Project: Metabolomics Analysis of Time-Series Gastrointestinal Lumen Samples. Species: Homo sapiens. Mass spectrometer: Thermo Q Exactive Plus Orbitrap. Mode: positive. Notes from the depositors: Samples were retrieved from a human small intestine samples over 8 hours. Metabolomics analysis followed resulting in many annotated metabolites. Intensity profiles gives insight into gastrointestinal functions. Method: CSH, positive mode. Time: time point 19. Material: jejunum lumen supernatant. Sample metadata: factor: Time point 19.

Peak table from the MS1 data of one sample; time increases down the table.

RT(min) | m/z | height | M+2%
0.42 | 192.1603 | 4.2e5 | -
0.42 | 166.0871 | 4.1e5 | -
0.42 | 139.0508 | 3.9e5 | -
0.42 | 153.0665 | 3.0e5 | -
0.42 | 121.0401 | 2.8e5 | -
0.42 | 243.1838 | 2.8e5 | -
0.42 | 284.1885 | 2.5e5 | -
0.42 | 133.0865 | 2.3e5 | -
0.42 | 156.0427 | 2.3e5 | -
0.42 | 190.1447 | 2.0e5 | -
0.42 | 177.1128 | 2.0e5 | -
0.42 | 252.0468 | 1.7e5 | -
0.42 | 174.1496 | 1.6e5 | -
0.42 | 179.1188 | 1.4e5 | -
0.42 | 206.1394 | 1.4e5 | -
0.42 | 196.1807 | 1.4e5 | -
0.42 | 160.1339 | 1.1e5 | -
0.42 | 300.1832 | 1.0e5 | -
0.42 | 120.0812 | 9.7e4 | -
0.42 | 132.1389 | 8.5e4 | -
0.43 | 196.1196 | 1.4e5 | -
0.43 | 185.1292 | 1.4e5 | -
0.43 | 124.0874 | 1.3e5 | -
0.43 | 240.1614 | 1.1e5 | -
0.43 | 198.1347 | 8.7e4 | -
0.43 | 214.0713 | 2.0e5 | -
0.43 | 230.0662 | 8.3e4 | -
0.44 | 516.3012 | 4.7e5 | -
0.44 | 570.3121 | 2.9e5 | -
0.44 | 480.2799 | 2.9e5 | -
0.44 | 462.2691 | 2.5e5 | -
0.44 | 538.2831 | 2.1e5 | -
0.44 | 167.0135 | 1.5e5 | -
0.44 | 267.1215 | 1.4e5 | -
0.44 | 560.2655 | 1.3e5 | -
0.44 | 356.9108 | 1.2e5 | -
0.44 | 226.1425 | 1.2e5 | -
0.44 | 223.1186 | 9.7e4 | -
0.44 | 249.1588 | 9.4e4 | -
0.44 | 224.1274 | 9.4e4 | -
0.44 | 197.1289 | 9.0e4 | -
0.44 | 329.1586 | 8.8e4 | -
0.45 | 453.3456 | 5.0e5 | -
0.45 | 210.1108 | 3.4e5 | -
0.45 | 184.1340 | 3.4e5 | -
0.45 | 202.1446 | 3.1e5 | -
0.45 | 241.7066 | 3.0e5 | -
0.45 | 142.1232 | 2.8e5 | -
0.45 | 158.1182 | 2.8e5 | -
0.45 | 210.1710 | 2.8e5 | -
0.45 | 215.1396 | 2.5e5 | -
0.45 | 155.1072 | 2.3e5 | -
0.45 | 225.1107 | 1.7e5 | -
0.45 | 156.1390 | 1.6e5 | -
0.45 | 203.1397 | 1.6e5 | -
0.45 | 284.1714 | 1.6e5 | -
0.45 | 340.2610 | 1.5e5 | -
0.45 | 265.1902 | 1.4e5 | -
0.45 | 283.1531 | 1.3e5 | -
0.45 | 209.1393 | 1.3e5 | -
0.45 | 260.1867 | 1.3e5 | -
0.45 | 138.0920 | 1.2e5 | -
0.45 | 188.1651 | 1.2e5 | -
0.45 | 218.1398 | 1.2e5 | -
0.45 | 156.1026 | 1.2e5 | -
0.45 | 191.1288 | 1.1e5 | -
0.45 | 237.1709 | 1.1e5 | -
0.45 | 258.1712 | 9.9e4 | -
0.45 | 207.0596 | 9.5e4 | -
0.45 | 141.9591 | 9.3e4 | -
0.45 | 328.1977 | 9.0e4 | -
0.45 | 269.1378 | 9.0e4 | -
0.45 | 195.0885 | 8.9e4 | -
0.45 | 125.0966 | 8.8e4 | -
0.45 | 350.8939 | 8.5e4 | -
0.45 | 271.1165 | 8.5e4 | -
0.45 | 385.1962 | 8.3e4 | -
0.45 | 141.0916 | 8.1e4 | -
0.46 | 217.1918 | 4.7e5 | -
0.46 | 238.2024 | 4.5e5 | -
0.46 | 170.1546 | 4.4e5 | -
0.46 | 238.1425 | 3.8e5 | -
0.46 | 183.1024 | 3.7e5 | -
0.46 | 152.1440 | 3.2e5 | -
0.46 | 217.1551 | 2.4e5 | -
0.46 | 331.1877 | 2.3e5 | -
0.46 | 243.2077 | 2.2e5 | -
0.46 | 288.1819 | 2.1e5 | -
0.46 | 384.7738 | 2.0e5 | -
0.46 | 122.0969 | 2.0e5 | -
0.46 | 268.1765 | 2.0e5 | -
0.46 | 246.1710 | 1.9e5 | -
0.46 | 247.2027 | 1.6e5 | -
0.46 | 153.0917 | 1.6e5 | -
0.46 | 208.1320 | 1.4e5 | -
0.46 | 153.1281 | 1.3e5 | -
0.46 | 135.1174 | 1.3e5 | -
0.46 | 203.1764 | 1.3e5 | -
0.46 | 260.1516 | 1.3e5 | -
0.46 | 182.9859 | 1.3e5 | -
